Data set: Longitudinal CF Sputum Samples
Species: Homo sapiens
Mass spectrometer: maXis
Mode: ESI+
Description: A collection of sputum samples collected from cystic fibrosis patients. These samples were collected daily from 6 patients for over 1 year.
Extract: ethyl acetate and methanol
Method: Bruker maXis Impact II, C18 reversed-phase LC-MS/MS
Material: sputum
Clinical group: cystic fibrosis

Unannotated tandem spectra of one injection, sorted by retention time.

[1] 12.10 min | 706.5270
strong (>30%): 706.5185 184.0751
medium (5-30%): 703.5088 647.3756 595.4079 594.4003 335.2205 316.1870 185.0780 180.0841

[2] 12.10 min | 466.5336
strong (>30%): 466.5309
medium (5-30%): 277.1893 257.2991 228.2662 223.0553 181.0855 177.0892 165.1109 159.9949 143.0531

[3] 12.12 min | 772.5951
strong (>30%): 341.1643 285.0955 267.0852
medium (5-30%): 770.5497 769.4969 342.1616 323.1494 286.1063 283.0827 239.0896

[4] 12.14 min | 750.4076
strong (>30%): 711.3793 710.3856 709.3816
medium (5-30%): 712.3886
weak (<5%): 387.2864

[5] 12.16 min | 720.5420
strong (>30%): 720.5428 608.4191
medium (5-30%): 609.4174 549.3948 548.3954 497.2879 496.2931 436.2671 324.1431 278.1389

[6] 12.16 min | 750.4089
strong (>30%): 711.3831 710.3862 709.3842
medium (5-30%): 712.3823
weak (<5%): 747.5045 409.3282 361.2644

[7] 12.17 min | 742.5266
strong (>30%): 742.5270
medium (5-30%): 659.5113 606.4725 604.4907 419.3501 404.1917 363.2115 295.1481 243.2321 184.0739

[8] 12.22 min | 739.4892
strong (>30%): 739.4905
medium (5-30%): 736.6011 669.5602 445.2766 409.2733 313.0526 255.2092 226.9516 173.0188 107.0899

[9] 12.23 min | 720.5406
strong (>30%): 720.5353 608.4144
medium (5-30%): 609.4161 548.3956 497.2875 496.2825 436.2640 324.1423 278.1334 184.0753

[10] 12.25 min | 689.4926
strong (>30%): 689.4961
medium (5-30%): 578.3788 577.3958 465.2386 329.1455 221.0415 216.9898 208.1404 157.1245 130.9856

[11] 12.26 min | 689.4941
strong (>30%): 689.4960
medium (5-30%): 687.4326 578.3694 577.3682 465.2564 195.1038
weak (<5%): 686.5748 578.4127 239.0598 196.0707

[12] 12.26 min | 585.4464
strong (>30%): 585.4472
medium (5-30%): 583.4694 527.4980 401.2279 368.3487 319.1246 253.1489 211.0335 151.0112 105.0056

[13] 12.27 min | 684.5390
strong (>30%): 239.0548 221.0451
medium (5-30%): 351.1785 295.1106 257.0680 230.9929 195.0696 178.0555 149.0579 133.0847

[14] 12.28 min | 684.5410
strong (>30%): 239.0543
medium (5-30%): 425.2547 295.1176 241.0680 240.0590 223.0634 221.0443 195.0632 177.0536 149.0583

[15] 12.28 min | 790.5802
strong (>30%): 790.5831 184.0733
medium (5-30%): 786.6024 729.5404 729.4839 618.4249 605.4807 540.2375 521.3289 367.2293

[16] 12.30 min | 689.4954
strong (>30%): 689.4953
medium (5-30%): 578.3687 577.3717 465.2459
weak (<5%): 533.3871 241.0674 239.0537 223.0606 207.0982 184.0724

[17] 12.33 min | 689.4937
strong (>30%): 689.4953 577.3691
medium (5-30%): 578.3717 465.2440 239.0540
weak (<5%): 686.4363 353.1216 241.0692 240.0541 223.0633

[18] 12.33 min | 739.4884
strong (>30%): 739.4881
weak (<5%): 585.5141 466.2770 420.3239 407.2376 226.2195 197.1212 175.1442 119.0850 86.0996

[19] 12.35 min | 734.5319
strong (>30%): 257.2223 184.0725
medium (5-30%): 459.1369 329.2438 327.2288 300.9865 255.2054 187.1460 175.1527 173.1306

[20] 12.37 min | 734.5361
strong (>30%): 329.2449 257.2266 184.0738 175.1484 173.1338
medium (5-30%): 328.2292 327.2320 255.2126 187.1488 185.0793

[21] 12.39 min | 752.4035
strong (>30%): 711.3827 710.3789 709.3788
medium (5-30%): 712.3825 695.4579 691.4957 686.6063 549.4839 387.2841 146.9787

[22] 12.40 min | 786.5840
strong (>30%): 786.5834 184.0732
medium (5-30%): 784.5630
weak (<5%): 678.4667 574.8544 451.1300 337.1450 291.1341 290.1367 106.9489

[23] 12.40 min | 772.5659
strong (>30%): 772.5685 391.2775
medium (5-30%): 770.5218 769.4888 640.4737 554.4018 480.3504 425.2718 424.2679 279.0905

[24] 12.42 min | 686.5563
strong (>30%): 241.0699 239.0542 221.0425
medium (5-30%): 577.3727 313.1325 297.1350 223.0597 197.0816 195.0654 169.0485

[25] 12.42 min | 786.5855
strong (>30%): 786.5869 184.0723
medium (5-30%): 784.5709 674.4543 185.0767
weak (<5%): 672.4470 629.7496 548.3173 448.2940 415.2308

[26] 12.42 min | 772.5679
strong (>30%): 772.5670
medium (5-30%): 519.3600 392.2827 391.2824 336.2304 335.2204 184.0715
weak (<5%): 770.5803 575.4261 425.2800

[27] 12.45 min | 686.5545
strong (>30%): 241.0709 221.0438
medium (5-30%): 315.1432 297.1326 242.0715 239.0549 223.0598 197.0805 195.0662 169.0489

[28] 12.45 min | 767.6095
strong (>30%): 322.1288 278.1373 276.1274 184.0731
medium (5-30%): 424.2703 397.2058 396.1973 340.1438 294.1311 232.1284

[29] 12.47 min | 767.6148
strong (>30%): 378.1933 322.1289 278.1407
medium (5-30%): 704.5270 424.2705 396.1993 340.1378 304.1147 279.1418 250.1409

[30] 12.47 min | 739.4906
strong (>30%): 739.4855 558.3214
medium (5-30%): 717.4784 698.4303 560.3179 559.3263 541.3051 391.2846 364.1407 103.0781

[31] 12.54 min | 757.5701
strong (>30%): 757.5703 184.0738
medium (5-30%): 691.5108 688.6285 515.3879 185.0775
weak (<5%): 689.4927 646.4508 645.4454 571.4754

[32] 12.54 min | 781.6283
strong (>30%): 597.4873 336.1502 290.1402 184.0727
medium (5-30%): 722.4814 721.4746 392.2016 337.1344 246.1515 146.9824

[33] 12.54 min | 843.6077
strong (>30%): 843.6057
medium (5-30%): 783.5917 780.5649 762.6199 693.5400 692.5206 663.4238 660.4850 449.2686 247.1205

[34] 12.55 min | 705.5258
strong (>30%): 705.5197 184.0736
medium (5-30%): 703.5138 643.4827 435.3450 338.1044 337.1047 313.1667 260.1794 185.0760

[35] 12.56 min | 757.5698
strong (>30%): 757.5721 184.0735
medium (5-30%): 645.4512 515.3845
weak (<5%): 691.5084 688.6132 432.2324 431.2444 186.0753 146.9835

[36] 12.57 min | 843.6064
strong (>30%): 843.6141
medium (5-30%): 841.6442 783.5817 762.6134 691.5101 351.2149 248.1278 206.1241 173.0138
weak (<5%): 505.0005

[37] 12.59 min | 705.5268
strong (>30%): 184.0745
medium (5-30%): 705.5233 703.5771 703.5161 643.5050 357.1441 262.2098 226.9530 191.0709 185.0771

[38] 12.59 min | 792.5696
strong (>30%): 792.5645 790.5782 789.5662 788.5854
medium (5-30%): 731.5425 725.5564 549.4064 367.2298 184.0765 161.0883

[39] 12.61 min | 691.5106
strong (>30%): 691.5112 689.4969
medium (5-30%): 579.3848 578.3723 577.3699 465.2440

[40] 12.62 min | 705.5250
strong (>30%): 705.5160 703.5172 184.0755
medium (5-30%): 703.3871 389.2543 341.1952 337.0975 275.1675 223.0978 167.0605

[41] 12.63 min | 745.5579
strong (>30%): 745.5535
medium (5-30%): 743.4977 709.3780 703.4600 361.2780 313.1183 239.0518 184.0699 164.0077 146.9754

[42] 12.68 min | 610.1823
strong (>30%): 355.0687 299.0600 239.0943
medium (5-30%): 418.9931 357.0661 356.0685 285.0106 281.0509 266.9965 167.0546

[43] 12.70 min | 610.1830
strong (>30%): 356.0699 355.0690 299.0610 285.0083 239.0944
medium (5-30%): 418.9944 357.0670 221.0842 167.0548 149.0451

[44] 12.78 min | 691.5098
strong (>30%): 691.5098 689.4962
medium (5-30%): 689.4254 672.6534 579.3909 578.3895 577.3755 465.2491 394.2299 140.0681

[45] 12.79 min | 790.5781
strong (>30%): 790.5851
medium (5-30%): 787.5862 786.5829 786.5436 731.5131 560.8156 491.3757 250.8967 184.0757 174.9400

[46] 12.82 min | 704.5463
strong (>30%): 704.5395 434.2811 322.1646 304.1527 286.1446 184.0746
medium (5-30%): 435.2921 350.1577 287.1488 190.1231

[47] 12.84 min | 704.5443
strong (>30%): 704.5413 462.2842 434.2934 350.1592 322.1658 304.1535 286.1449 184.0739
medium (5-30%): 463.2863 245.1188

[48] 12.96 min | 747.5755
strong (>30%): 747.5789 745.5521
medium (5-30%): 744.5038 710.3748 709.3978 704.4637 703.4774 635.4421 464.2310 164.0100

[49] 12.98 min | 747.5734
strong (>30%): 747.5726 745.5538
medium (5-30%): 744.5709 744.5318 709.3766 703.4676 635.4404 463.2159 417.2314 185.0807

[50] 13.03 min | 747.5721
strong (>30%): 747.5723
medium (5-30%): 745.5580 744.5337 743.5129 709.3831 703.4676 243.0770
weak (<5%): 279.2669 245.0152 120.9680

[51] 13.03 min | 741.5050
strong (>30%): 741.5045 241.0697
medium (5-30%): 601.5283 259.0824 223.0575 221.0473 197.0773 195.0639 180.0725 169.0484

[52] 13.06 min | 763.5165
strong (>30%): 301.0566 184.0739 101.0713
medium (5-30%): 760.2284 663.4541 355.0705 300.0645 299.0576 239.0953 185.0759

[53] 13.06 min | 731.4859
strong (>30%): 184.0728
medium (5-30%): 729.5167 728.5256 727.5579 687.4411 686.4552 667.5225 545.4482 215.1952 185.0797

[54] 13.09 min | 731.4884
strong (>30%): 184.0730
medium (5-30%): 687.4464 686.4368 667.5236 664.4559 663.4521 607.3907 551.3358 185.0753 146.9849

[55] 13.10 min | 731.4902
strong (>30%): 184.0731
medium (5-30%): 728.5093 687.4409 686.4377 667.5129 663.4540 495.2628 185.0748
weak (<5%): 607.3906 545.4587

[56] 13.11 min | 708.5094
strong (>30%): 663.4487 607.3892 551.3257 495.2701 184.0727
medium (5-30%): 706.5479 664.4608 608.3893 552.3395 496.2668

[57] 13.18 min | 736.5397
strong (>30%): 184.0727
medium (5-30%): 733.5576 725.5523 680.5008 666.4727 597.4855 556.5099 542.5001 185.0744
weak (<5%): 164.0090

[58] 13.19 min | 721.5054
strong (>30%): 666.4831 542.4892 361.2739 184.0735
medium (5-30%): 667.4805 543.4910 364.2605 279.2684 185.0751 146.9804

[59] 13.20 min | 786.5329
strong (>30%): 184.0728 124.0868
medium (5-30%): 784.5874 185.0757 125.0904 122.0967
weak (<5%): 123.0947

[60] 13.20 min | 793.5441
strong (>30%): 727.3760 726.5593 725.5554 725.3691 666.4839 542.4912 184.0726 130.0977
medium (5-30%): 667.4851 130.1570

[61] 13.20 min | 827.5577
strong (>30%): 825.4359 727.3727 726.3798 725.3748 165.1136
medium (5-30%): 728.3776 181.0012 168.1124 166.1158 148.0872

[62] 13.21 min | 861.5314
strong (>30%): 726.5612 725.5536 666.4846
medium (5-30%): 795.5062 794.5255 727.5675 668.4996 667.4872 542.4909 226.9461

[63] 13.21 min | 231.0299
strong (>30%): 150.9762 148.9770 130.9658
medium (5-30%): 191.0250 158.9702 149.9774 148.0895 146.0963 132.9633 121.9664

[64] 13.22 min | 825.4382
strong (>30%): 825.4422 726.3680 725.3755 165.1133
medium (5-30%): 728.3759 727.3713 725.5573 666.4738 362.9204 226.9543

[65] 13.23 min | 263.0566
strong (>30%): 121.9659 103.9557
medium (5-30%): 181.0064 179.0059 164.1167 159.0904 138.9887 123.9647 105.9533 95.0623

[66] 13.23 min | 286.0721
strong (>30%): 214.0141 206.0157 204.0177
medium (5-30%): 230.0377 216.0090 202.0283 189.0064 138.9952 123.0771 121.9669

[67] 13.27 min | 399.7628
strong (>30%): 370.2450 274.0088 264.2696 256.0026 184.0734
medium (5-30%): 388.2520 379.2496 370.7435 260.1371 214.9370

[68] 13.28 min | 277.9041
strong (>30%): 226.8914 215.8988 208.8795 198.8975 197.8873 190.8733 180.8889 172.8590
medium (5-30%): 161.8721 143.8612

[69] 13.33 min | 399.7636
strong (>30%): 274.0099 264.2681 256.0036 184.0731
medium (5-30%): 388.2567 379.2519 370.2419 237.9884 229.9866 214.9411

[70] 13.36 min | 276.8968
strong (>30%): 231.8968 226.8922 215.9000 213.8872 180.8866 159.8587
medium (5-30%): 177.8633 172.8618 162.8756 161.8727

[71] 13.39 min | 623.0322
strong (>30%): 623.0328 540.0063
medium (5-30%): 558.0173 541.0045 477.9838 475.9884 393.9665 373.9735 353.9591 351.9627

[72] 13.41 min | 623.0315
strong (>30%): 623.0319 558.0204 540.0027
medium (5-30%): 541.0058 477.9944 475.9964 393.9655 333.9541 331.9467 287.9435

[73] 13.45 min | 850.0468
strong (>30%): 850.0521 808.0031
medium (5-30%): 816.6666 809.0157 770.5378 769.8404 768.5971 717.7682 439.3108 264.8632

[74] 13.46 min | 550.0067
strong (>30%): 151.9827 133.9710 131.9747
medium (5-30%): 527.5126 526.9932 517.9828 509.9814 509.0023 447.7579 431.4913

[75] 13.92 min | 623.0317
strong (>30%): 623.0302 558.0176 540.0052 477.9860
medium (5-30%): 475.9965 455.9838 415.9800 413.9746 393.9694 351.9590

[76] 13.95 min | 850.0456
strong (>30%): 807.9965
medium (5-30%): 808.9978 808.3870 808.0966 759.4666 723.6284 716.6793 656.5451 614.1154 132.9886
